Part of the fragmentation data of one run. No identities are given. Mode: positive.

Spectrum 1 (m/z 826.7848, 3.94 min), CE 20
87.081 <201> / 89.060 <999> / 101.096 <201> / 103.076 <387> / 117.092 <166> /
133.087 <613> / 147.102 <340> / 191.129 <198> / 393.240 <167> / 824.578 <148>

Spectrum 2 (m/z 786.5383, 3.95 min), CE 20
87.081 <287> / 89.060 <999> / 101.096 <191> / 103.076 <553> / 133.086 <724> /
147.102 <437> / 177.111 <295> / 191.128 <394> / 205.143 <209> / 333.146 <582>

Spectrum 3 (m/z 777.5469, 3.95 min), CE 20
87.080 <248> / 89.060 <999> / 101.061 <229> / 103.076 <602> / 133.086 <613> /
147.102 <401> / 177.112 <267> / 191.127 <313> / 333.143 <348> / 777.547 <220>

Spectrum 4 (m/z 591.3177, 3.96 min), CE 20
155.011 <46> / 181.072 <999> / 182.075 <59> / 313.273 <113> / 393.239 <174> /
394.244 <47>

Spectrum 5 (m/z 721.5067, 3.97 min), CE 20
89.060 <999> / 101.060 <189> / 101.097 <211> / 103.076 <480> / 133.086 <703> /
147.102 <398> / 177.112 <325> / 191.128 <320> / 205.143 <195> / 315.134 <172>

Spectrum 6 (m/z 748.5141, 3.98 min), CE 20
87.044 <189> / 89.060 <999> / 103.075 <433> / 133.086 <633> / 147.101 <418> /
177.112 <284> / 191.127 <272> / 315.135 <218> / 333.144 <207> / 748.520 <216>

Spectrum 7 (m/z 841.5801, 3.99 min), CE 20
89.060 <999> / 101.060 <313> / 101.095 <386> / 103.076 <504> / 133.086 <712> /
147.102 <512> / 177.112 <303> / 191.128 <425> / 393.243 <476> / 417.241 <370>

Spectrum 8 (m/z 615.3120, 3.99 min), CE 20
89.060 <53> / 155.010 <43> / 181.072 <999> / 182.075 <93> / 337.274 <69> /
339.288 <43> / 417.242 <57> / 419.257 <49>

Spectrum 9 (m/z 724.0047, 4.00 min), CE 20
89.060 <999> / 101.060 <199> / 103.075 <590> / 117.091 <166> / 133.087 <637> /
147.102 <423> / 177.112 <244> / 191.128 <221> / 315.136 <157> / 333.146 <205>

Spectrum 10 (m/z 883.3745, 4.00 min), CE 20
89.060 <343> / 133.086 <330> / 147.103 <261> / 414.300 <729> / 415.304 <212> /
432.312 <730> / 433.318 <321> / 448.305 <336> / 450.321 <999> / 451.325 <286>

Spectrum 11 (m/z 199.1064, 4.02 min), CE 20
70.066 <999>

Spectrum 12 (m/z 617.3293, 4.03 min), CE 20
89.059 <61> / 155.009 <39> / 181.072 <999> / 182.074 <82> / 263.236 <29> /
337.275 <34> / 339.290 <38> / 341.305 <42> / 417.238 <45> / 419.257 <61>

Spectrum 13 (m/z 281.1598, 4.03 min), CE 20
99.044 <999>

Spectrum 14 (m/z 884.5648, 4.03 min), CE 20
89.060 <302> / 133.085 <193> / 414.300 <854> / 415.307 <286> / 432.313 <775> /
433.315 <258> / 448.305 <156> / 450.321 <999> / 451.325 <406> / 884.566 <338>

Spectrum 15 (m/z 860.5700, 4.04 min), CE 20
89.059 <440> / 133.086 <334> / 147.101 <232> / 414.301 <852> / 415.305 <335> /
432.312 <705> / 433.316 <253> / 450.322 <999> / 451.328 <358> / 860.566 <480>

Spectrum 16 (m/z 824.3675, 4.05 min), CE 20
89.060 <999> / 103.075 <489> / 133.086 <627> / 145.122 <229> / 147.101 <477> /
159.137 <207> / 177.113 <301> / 191.129 <357> / 393.241 <671> / 822.563 <220>

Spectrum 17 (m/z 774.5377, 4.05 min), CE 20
87.080 <216> / 89.060 <999> / 101.060 <192> / 103.076 <482> / 129.091 <194> /
133.086 <563> / 147.101 <380> / 177.112 <271> / 191.127 <251> / 774.548 <198>

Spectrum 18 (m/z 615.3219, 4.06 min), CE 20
133.087 <32> / 155.010 <41> / 181.072 <999> / 182.074 <81> / 337.272 <48> /
339.288 <28> / 341.303 <25> / 417.243 <47> / 419.253 <41>

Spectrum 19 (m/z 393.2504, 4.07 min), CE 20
71.086 <270> / 85.101 <206> / 98.983 <248> / 155.011 <999> / 181.071 <283> /
239.236 <235> / 376.259 <276>

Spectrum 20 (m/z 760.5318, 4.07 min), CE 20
87.080 <187> / 89.060 <999> / 101.096 <357> / 103.076 <534> / 133.086 <749> /
147.101 <482> / 177.111 <298> / 191.128 <266> / 301.117 <182> / 758.570 <285>

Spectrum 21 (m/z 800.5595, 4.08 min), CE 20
89.059 <999> / 101.095 <332> / 103.075 <537> / 117.092 <191> / 131.107 <192> /
133.086 <829> / 147.102 <393> / 177.113 <291> / 191.128 <272> / 205.142 <193>

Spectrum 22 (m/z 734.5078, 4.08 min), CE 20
87.080 <179> / 89.060 <999> / 103.076 <498> / 117.091 <156> / 133.086 <611> /
145.122 <150> / 147.102 <282> / 177.113 <215> / 191.128 <379> / 301.119 <554>

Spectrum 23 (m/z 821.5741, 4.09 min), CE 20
87.081 <258> / 89.060 <999> / 103.075 <559> / 133.086 <556> / 145.123 <252> /
147.102 <410> / 177.113 <246> / 191.129 <267> / 313.275 <333> / 393.240 <613>

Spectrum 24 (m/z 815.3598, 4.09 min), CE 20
89.060 <999> / 101.097 <336> / 103.076 <795> / 133.085 <755> / 147.102 <580> /
159.138 <272> / 177.112 <364> / 191.127 <412> / 333.143 <529> / 583.257 <370>

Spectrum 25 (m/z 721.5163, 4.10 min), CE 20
73.029 <121> / 87.043 <176> / 87.080 <124> / 89.060 <999> / 103.076 <375> /
117.092 <143> / 133.086 <647> / 147.102 <265> / 177.112 <197> / 191.127 <197>

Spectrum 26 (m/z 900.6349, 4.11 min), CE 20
89.060 <265> / 133.086 <234> / 147.101 <146> / 414.302 <299> / 432.308 <414> /
433.316 <181> / 450.321 <999> / 451.325 <359> / 627.535 <130> / 900.640 <266>

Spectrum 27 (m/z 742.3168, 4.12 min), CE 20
87.081 <85> / 89.060 <468> / 103.076 <243> / 133.086 <341> / 145.122 <76> /
147.101 <189> / 177.112 <131> / 191.127 <98> / 333.144 <999> / 334.147 <208>

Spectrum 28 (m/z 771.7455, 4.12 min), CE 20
87.044 <233> / 87.080 <190> / 89.060 <779> / 103.076 <555> / 115.112 <183> /
133.086 <754> / 147.101 <351> / 191.127 <243> / 333.143 <999> / 334.147 <279>

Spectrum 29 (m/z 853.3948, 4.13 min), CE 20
87.080 <391> / 89.060 <999> / 101.059 <351> / 101.097 <366> / 103.075 <534> /
131.107 <380> / 133.086 <896> / 145.124 <335> / 147.101 <585> / 191.127 <451>

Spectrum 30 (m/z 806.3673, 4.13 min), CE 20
87.044 <264> / 89.059 <999> / 101.096 <170> / 103.075 <613> / 115.113 <183> /
133.086 <703> / 145.122 <163> / 147.101 <360> / 177.111 <232> / 191.128 <306>

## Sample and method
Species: Homo sapiens
Instrument: Bruker Impact II QqTOF
Study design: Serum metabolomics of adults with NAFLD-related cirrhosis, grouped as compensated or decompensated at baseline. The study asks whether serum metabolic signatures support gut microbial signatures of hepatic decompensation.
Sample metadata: material: serum; method: HILIC; SeQuant ZIC-pHILIC Column; Bruker Impact II QqTOF; clinical group: compensated NAFLD-related cirrhosis; chromatography: HILIC; SeQuant ZIC-pHILIC Column
Data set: Cirrhosis-related metabolomics study
